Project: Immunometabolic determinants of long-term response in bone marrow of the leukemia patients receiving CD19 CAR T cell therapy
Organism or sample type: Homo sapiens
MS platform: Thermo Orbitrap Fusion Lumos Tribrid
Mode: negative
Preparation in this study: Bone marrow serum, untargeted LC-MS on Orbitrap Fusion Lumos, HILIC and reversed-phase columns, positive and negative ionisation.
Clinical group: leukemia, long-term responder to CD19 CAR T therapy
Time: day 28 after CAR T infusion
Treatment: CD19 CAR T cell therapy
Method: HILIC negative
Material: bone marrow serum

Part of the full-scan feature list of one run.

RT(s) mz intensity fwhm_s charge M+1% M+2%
54 270.9919 1.2e5 4 - - -
54 146.9084 1.1e5 5 - - -
54 166.0150 1.1e5 3 - - -
54 76.9700 9.5e4 3 - - -
54 98.0248 9.0e4 3 - - -
54 244.0004 8.3e4 3 - - -
54 104.0100 7.2e4 2 - - -
54 459.3280 7.2e4 2 - - -
54 91.9572 7.0e4 3 - - -
55 429.1082 6.1e5 2 1 32 -
55 166.0405 4.7e5 5 - - -
55 366.1019 2.7e5 2 - - -
55 216.8536 1.7e5 4 - - -
55 238.9867 1.3e5 3 - - -
55 288.0029 1.3e5 4 - - -
55 132.9919 1.3e5 2 - - -
55 291.9890 9.6e4 3 - - -
55 326.9248 9.1e4 3 - - -
55 233.1548 1.1e6 3 - - -
55 491.2843 9.1e5 2 - - -
55 445.3694 6.9e5 2 - - -
55 315.1368 6.7e5 2 - - -
55 278.1558 4.9e5 2 - - -
55 353.2160 4.3e5 3 - - -
55 271.9848 4.2e5 6 - - -
55 352.2134 2.7e5 5 - - -
55 439.1258 2.3e5 2 - - -
55 115.0036 1.3e5 3 - - -
55 206.1545 8.3e4 3 - - -
56 381.0287 1.2e6 2 - - -
56 355.0893 8.6e5 2 - - -
56 373.0452 3.0e5 2 - - -
56 220.1468 2.0e5 5 - - -
56 191.0193 1.8e5 3 - - -
56 103.0037 1.7e5 4 - - -
56 172.9578 1.6e5 3 - - -
56 243.1602 1.0e5 4 - - -
56 151.0708 9.0e4 4 - - -
57 183.0119 9.1e5 3 - - -
57 405.3742 6.6e5 2 - - -
57 403.3585 6.1e5 2 - - -
57 411.0944 5.7e5 2 - - -
57 407.3898 4.1e5 2 - - -
57 301.1663 7.3e5 2 - - -
57 251.0599 4.0e5 3 - - -
58 395.2751 9.3e5 3 - - -
58 400.3071 9.2e5 3 - - -
58 91.7913 9.0e5 3 - - -
58 323.1689 8.8e5 3 - - -
58 96.9601 8.1e5 3 - - -
58 91.7895 7.8e5 3 - - -
58 447.3843 4.8e5 4 - - -
58 405.3380 7.1e5 3 - - -
58 363.2527 7.1e5 2 - - -
58 92.2935 6.3e5 3 - - -
59 381.1741 7.0e5 5 - - -
59 92.2951 6.8e5 3 - - -
59 381.3377 4.7e5 2 - - -
59 195.0450 4.3e5 6 - - -
59 160.9376 2.8e5 8 - - -
59 367.2854 1.1e6 2 - - -
59 465.3954 1.1e6 3 - - -
59 273.0441 1.0e6 6 - - -
59 537.4890 6.4e5 2 - - -
59 355.1582 5.1e5 4 - - -
59 379.1582 5.1e5 4 - - -
60 244.9762 1.1e6 5 - - -
60 429.1953 7.4e5 2 - - -
60 118.9269 4.2e5 6 - - -
61 117.9287 1.2e6 8 - - -
61 463.3799 9.9e5 4 1 34 -
61 399.2218 5.0e5 2 - - -
61 108.0536 4.1e5 2 - - -
61 313.2752 9.9e5 3 - - -
61 216.0334 9.6e5 5 - - -
61 481.3903 6.9e5 3 - - -
61 114.9341 5.0e5 8 - - -
61 297.0076 4.7e5 2 - - -
61 206.9968 3.8e5 6 - - -
61 261.0072 3.2e5 2 - - -
61 255.1968 2.3e5 3 - - -
62 409.3328 1.0e6 3 - - -
62 94.0298 1.0e6 5 - - -
62 589.4484 9.1e5 2 - - -
62 403.3585 8.9e5 2 - - -
62 169.1234 8.2e5 2 - - -
62 407.3169 8.1e5 2 - - -
62 183.1392 8.0e5 4 - - -
62 469.3537 7.6e5 3 - - -
62 156.9447 5.3e5 6 - - -
62 569.4776 5.1e5 2 - - -
62 455.3749 4.6e5 2 - - -
62 274.0390 3.7e5 5 - - -
62 563.4326 3.4e5 3 - - -
62 405.3015 1.0e6 2 - - -
62 409.2964 9.1e5 2 - - -
62 533.3850 8.9e5 2 - - -
62 135.0452 8.7e5 2 - - -
62 507.3696 8.2e5 2 - - -
62 423.3125 7.3e5 3 - - -
